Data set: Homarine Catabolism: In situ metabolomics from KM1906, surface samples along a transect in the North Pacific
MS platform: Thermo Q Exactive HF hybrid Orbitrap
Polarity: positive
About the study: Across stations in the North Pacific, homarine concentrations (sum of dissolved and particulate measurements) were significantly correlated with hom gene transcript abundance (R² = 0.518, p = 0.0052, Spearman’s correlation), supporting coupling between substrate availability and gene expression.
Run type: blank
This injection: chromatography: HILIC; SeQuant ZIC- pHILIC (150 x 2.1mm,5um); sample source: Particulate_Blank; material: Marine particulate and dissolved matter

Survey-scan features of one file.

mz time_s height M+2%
543.942 962 2.6e4 -
406.958 962 2.5e4 -
125.096 962 2.5e4 -
101.028 964 5.3e4 -
106.038 964 4.0e4 -
217.006 964 3.2e4 -
229.199 964 3.0e4 -
536.166 964 2.9e4 -
171.138 965 3.1e4 -
218.003 965 3.0e4 -
110.072 967 3.6e4 -
123.396 967 2.9e4 -
274.274 968 5.1e4 -
502.916 968 3.5e4 -
327.994 968 2.7e4 -
398.968 970 3.0e4 -
164.136 970 2.6e4 -
67.042 970 2.5e4 -
143.003 971 3.5e4 -
475.962 971 3.3e4 -
100.087 971 3.1e4 -
205.086 971 2.8e4 -
121.966 971 2.7e4 -
173.081 971 2.6e4 -
411.990 972 2.5e4 -
145.986 972 2.5e4 -
144.139 972 3.5e4 -
241.004 972 2.6e4 -
111.040 973 4.2e4 -
201.018 973 3.7e4 -
193.002 973 3.1e4 -
99.067 974 3.8e4 -
145.028 974 3.2e4 -
104.050 975 3.1e4 -
172.153 976 2.7e4 -
260.009 977 3.0e4 -
272.970 977 2.9e4 -
227.273 978 4.3e4 -
182.024 979 2.8e4 -
179.054 980 3.5e4 -
198.997 980 2.9e4 -
181.122 980 2.9e4 -
480.941 980 2.8e4 -
523.896 980 2.5e4 -
183.078 981 3.5e4 -
502.915 981 3.2e4 -
153.077 981 2.5e4 -
73.532 981 1.3e5 -
355.934 981 4.1e4 -
83.018 982 7.2e4 -
74.061 983 8.3e4 -
316.000 983 3.8e4 -
605.894 983 3.1e4 -
234.186 983 2.6e4 -
72.081 984 1.3e5 -
243.017 984 4.1e4 -
99.056 984 3.4e4 -
112.062 985 9.8e4 -
312.041 985 3.6e4 -
84.056 985 3.5e4 -
89.035 985 3.4e4 -
120.056 986 3.8e4 -
96.055 986 2.7e4 -
139.988 987 3.2e4 -
159.065 987 3.1e4 -
456.959 987 3.0e4 -
122.097 987 2.9e4 -
101.060 987 2.6e4 -
153.033 988 3.8e4 -
123.112 988 3.1e4 -
97.077 988 3.0e4 -
161.014 988 2.7e4 -
159.022 988 2.6e4 -
198.149 988 2.6e4 -
271.275 989 5.4e4 -
122.687 989 3.3e4 -
138.028 990 7.5e4 -
156.991 990 3.6e4 -
712.878 990 2.9e4 -
170.118 990 2.7e4 -
230.140 990 2.5e4 -
60.058 991 4.8e4 -
89.072 991 3.9e4 -
383.400 991 3.2e4 -
87.056 991 3.2e4 -
178.123 991 2.9e4 -
236.954 991 2.6e4 -
131.118 992 2.6e4 -
97.065 992 2.5e4 -
523.896 992 2.5e4 -
240.986 992 3.2e4 -
98.097 992 2.7e4 -
199.053 992 2.6e4 -
153.091 993 3.7e4 -
125.020 994 8.9e4 -
167.107 994 3.7e4 -
536.166 994 2.9e4 -
240.998 995 3.4e4 -
107.086 995 3.1e4 -
480.940 995 2.7e4 -
248.170 995 2.7e4 -
108.081 995 2.6e4 -
267.977 996 3.3e4 -
223.021 996 3.2e4 -
139.050 996 2.9e4 -
208.127 996 2.6e4 -
230.065 996 2.5e4 -
142.123 997 3.8e4 -
211.169 997 2.9e4 -
239.128 999 3.1e4 -
102.034 999 2.9e4 -
73.066 999 2.5e4 -
290.269 1000 4.1e4 -
105.074 1000 2.8e4 -
205.086 1000 2.7e4 -
183.034 1001 3.4e4 -
456.959 1003 4.5e4 -
260.009 1003 3.9e4 -
341.104 1003 3.9e4 -
192.062 1003 3.4e4 -
155.107 1003 3.1e4 -
74.033 1003 2.6e4 -
211.097 1003 3.3e4 -
196.961 1003 3.0e4 -
113.071 1003 2.6e4 -
424.264 1004 4.2e4 -
227.274 1004 3.9e4 -
65.012 1004 2.6e4 -
199.169 1005 5.0e4 -
180.073 1005 4.1e4 -
605.894 1005 3.6e4 -
501.950 1005 3.2e4 -
627.912 1005 3.2e4 -
173.993 1005 3.0e4 -
126.067 1005 3.0e4 -
312.041 1005 2.8e4 -
144.031 1006 3.2e4 -
278.995 1006 3.0e4 -
123.396 1006 3.0e4 -
227.024 1006 2.9e4 -
161.014 1006 2.5e4 -
711.882 1006 2.5e4 -
710.880 1007 3.0e4 -
272.970 1007 2.8e4 -
327.078 1007 2.5e4 -
228.232 1010 5.4e4 -
171.138 1010 3.3e4 -
289.984 1011 3.6e4 -
143.003 1011 2.8e4 -
142.123 1012 3.0e4 -
164.136 1012 2.5e4 -
290.269 1013 3.6e4 -
236.953 1013 3.1e4 -
372.989 1013 2.8e4 -
410.971 1013 2.8e4 -
183.102 1013 2.8e4 -
525.895 1013 2.7e4 -
140.017 1013 2.6e4 -
141.091 1013 2.5e4 -
219.990 1013 3.1e4 -
492.324 1014 2.8e4 -
223.021 1014 2.8e4 -
187.126 1014 2.6e4 -
314.147 1015 3.2e4 -
139.988 1015 3.1e4 -
185.117 1015 2.7e4 -
183.078 1015 2.7e4 -
240.986 1015 2.7e4 -
123.117 1016 2.6e4 -
140.021 1016 2.5e4 -
130.086 1017 3.1e4 -
172.153 1017 2.9e4 -
650.886 1017 2.8e4 -
160.181 1018 9.9e4 -
341.104 1018 4.7e4 -
355.934 1018 3.9e4 -
299.258 1018 3.0e4 -
157.134 1019 2.8e4 -
110.060 1019 2.6e4 -
190.050 1020 4.6e4 -
712.880 1020 2.8e4 -
221.008 1020 2.5e4 -
74.061 1021 7.7e4 -
101.060 1021 2.9e4 -
475.935 1021 2.9e4 -
169.122 1021 2.5e4 -
153.091 1022 3.4e4 -
83.039 1022 3.3e4 -
97.065 1022 2.8e4 -
159.065 1022 2.6e4 -
95.061 1023 1.1e5 -
96.056 1023 1.0e5 -
120.056 1023 7.0e4 -
69.045 1023 6.0e4 -
111.056 1023 5.7e4 -
84.056 1023 5.3e4 -
99.056 1023 4.6e4 -
70.041 1023 3.9e4 -
267.977 1023 3.6e4 -
173.993 1023 3.4e4 -
111.040 1023 3.2e4 -
84.019 1023 2.5e4 -
70.066 1023 1.2e5 -
85.052 1023 8.3e4 -
97.040 1023 8.2e4 -
137.057 1023 5.0e4 -
110.072 1023 4.6e4 -
111.067 1023 3.2e4 -
123.081 1023 2.9e4 -
115.558 1023 2.7e4 -
97.051 1024 3.1e4 -
193.002 1024 2.8e4 -
89.035 1024 2.6e4 -
227.269 1025 5.0e4 -
102.034 1025 3.7e4 -
142.123 1025 3.3e4 -
89.060 1025 3.2e4 -
213.077 1025 2.9e4 -
278.995 1025 2.8e4 -
125.020 1026 9.4e4 -
367.094 1026 6.5e4 -
649.884 1026 4.2e4 -
648.887 1026 3.9e4 -
91.030 1026 3.9e4 -
340.349 1026 3.2e4 -
480.940 1026 2.8e4 -
303.959 1026 2.5e4 -
111.081 1026 2.5e4 -
102.092 1027 1.2e5 -
354.978 1027 3.7e4 -
360.181 1027 3.6e4 -
93.041 1027 3.0e4 -
183.036 1027 2.9e4 -
188.128 1027 2.6e4 -
199.053 1028 3.7e4 -
241.004 1028 3.5e4 -
103.956 1028 3.1e4 -
108.045 1028 3.0e4 -
234.185 1028 2.9e4 -
127.076 1028 2.6e4 -
172.116 1029 2.8e4 -
126.067 1029 2.8e4 -
124.004 1030 8.0e4 -
77.039 1030 5.5e4 -
105.034 1030 4.9e4 -
312.041 1030 4.3e4 -
156.991 1030 3.5e4 -
628.910 1030 3.0e4 -
627.911 1030 2.9e4 -
260.151 1030 2.7e4 -
125.071 1031 1.2e5 -
324.077 1031 7.8e4 -
130.086 1031 3.5e4 -
223.021 1031 3.1e4 -
140.144 1031 2.7e4 -
96.081 1032 6.7e4 -
183.033 1032 4.3e4 -
97.077 1032 3.9e4 -
353.982 1032 3.8e4 -
73.532 1033 1.4e5 -
216.095 1033 6.7e4 -
183.078 1033 3.7e4 -
100.040 1033 2.8e4 -
170.118 1033 2.7e4 -
186.186 1033 3.1e4 -
131.118 1033 2.8e4 -
309.992 1033 2.7e4 -
297.049 1034 5.6e4 -
198.185 1034 3.1e4 -
310.988 1034 2.7e4 -
128.019 1034 2.5e4 -
199.054 1035 3.9e4 -
181.123 1035 3.0e4 -
314.147 1035 2.8e4 -
169.122 1035 2.6e4 -
198.996 1035 2.5e4 -
177.055 1036 1.4e5 -
626.911 1036 4.3e4 -
544.940 1036 4.3e4 -
144.139 1036 3.7e4 -
207.018 1036 3.1e4 -
123.396 1036 2.9e4 -
230.065 1036 2.7e4 -
153.033 1036 2.6e4 -
161.013 1037 2.8e4 -
159.065 1037 2.8e4 -
202.040 1037 2.6e4 -
87.056 1039 4.0e4 -
290.269 1039 3.4e4 -
525.896 1039 3.4e4 -
153.091 1039 3.2e4 -
102.029 1039 2.7e4 -
360.181 1040 2.9e4 -
139.988 1040 2.8e4 -
647.884 1041 4.7e4 -
142.996 1041 3.5e4 -
145.986 1041 2.5e4 -
192.062 1042 2.8e4 -
171.138 1043 3.6e4 -
98.978 1043 3.4e4 -
604.896 1043 2.7e4 -
394.007 1044 4.1e4 -
710.881 1045 3.4e4 -
102.034 1045 3.3e4 -
84.064 1045 3.2e4 -
605.894 1045 3.2e4 -
141.091 1045 3.1e4 -
223.097 1046 1.2e5 -
712.880 1046 4.1e4 -
89.108 1046 3.6e4 -
97.077 1046 3.0e4 -
669.866 1046 2.6e4 -
98.985 1047 3.9e4 -
229.199 1047 3.5e4 -
272.970 1047 3.3e4 -
228.019 1047 3.3e4 -
302.998 1047 3.0e4 -
224.988 1047 3.0e4 -
193.002 1047 2.9e4 -
105.034 1048 4.7e4 -
327.001 1048 4.4e4 -
336.326 1048 3.9e4 -
475.935 1048 3.5e4 -
183.994 1048 3.2e4 -
295.978 1048 3.1e4 -
100.040 1048 3.1e4 -
77.039 1049 5.8e4 -
410.971 1050 3.3e4 -
153.091 1050 2.8e4 -
123.395 1050 2.8e4 -
248.170 1050 2.5e4 -
216.095 1051 6.8e4 -
383.400 1051 4.1e4 -
316.000 1051 3.7e4 -
501.949 1051 3.1e4 -
241.004 1051 3.1e4 -
278.995 1051 2.9e4 -
151.097 1051 2.8e4 -
201.018 1051 2.8e4 -
183.035 1052 4.1e4 -
161.096 1052 5.1e4 -
355.935 1052 4.8e4 -
260.009 1052 4.2e4 -
227.270 1052 4.0e4 -
456.959 1052 4.0e4 -
144.031 1052 3.7e4 -
360.181 1052 3.6e4 -
183.033 1052 3.4e4 -
178.023 1052 3.2e4 -
167.107 1053 3.2e4 -
84.056 1053 2.7e4 -
525.894 1053 2.6e4 -
81.071 1053 2.5e4 -
183.102 1053 2.5e4 -
197.995 1054 4.6e4 -
398.968 1054 3.9e4 -
96.053 1054 2.6e4 -
122.097 1054 2.5e4 -
261.006 1055 4.7e4 -
170.118 1055 3.1e4 -
104.050 1055 3.0e4 -
89.060 1055 2.7e4 -
523.896 1056 5.1e4 -
124.020 1056 2.6e4 -
236.953 1057 3.6e4 -
195.088 1057 2.8e4 -
153.033 1057 2.8e4 -
164.136 1057 2.7e4 -
163.076 1058 1.1e5 -
628.909 1058 3.6e4 -
111.040 1058 3.4e4 -
145.986 1058 3.0e4 -
177.026 1058 2.8e4 -
199.006 1058 2.6e4 -
111.081 1058 2.5e4 -
102.034 1059 3.9e4 -
105.045 1059 3.9e4 -
710.880 1059 2.9e4 -
153.077 1059 2.9e4 -
113.071 1059 2.8e4 -
110.060 1059 2.7e4 -
139.988 1060 3.3e4 -
122.970 1060 2.8e4 -
130.086 1061 3.3e4 -
97.065 1061 3.2e4 -
123.112 1061 3.0e4 -
475.935 1061 2.5e4 -
171.138 1062 3.8e4 -
603.895 1062 3.6e4 -
121.966 1062 3.3e4 -
223.021 1062 3.2e4 -
230.140 1062 2.8e4 -
73.065 1062 2.7e4 -
73.532 1064 1.3e5 -
77.039 1065 5.3e4 -
180.073 1065 3.7e4 -
142.123 1065 2.7e4 -
112.076 1065 2.6e4 -
96.056 1066 6.1e4 -
137.056 1066 5.2e4 -
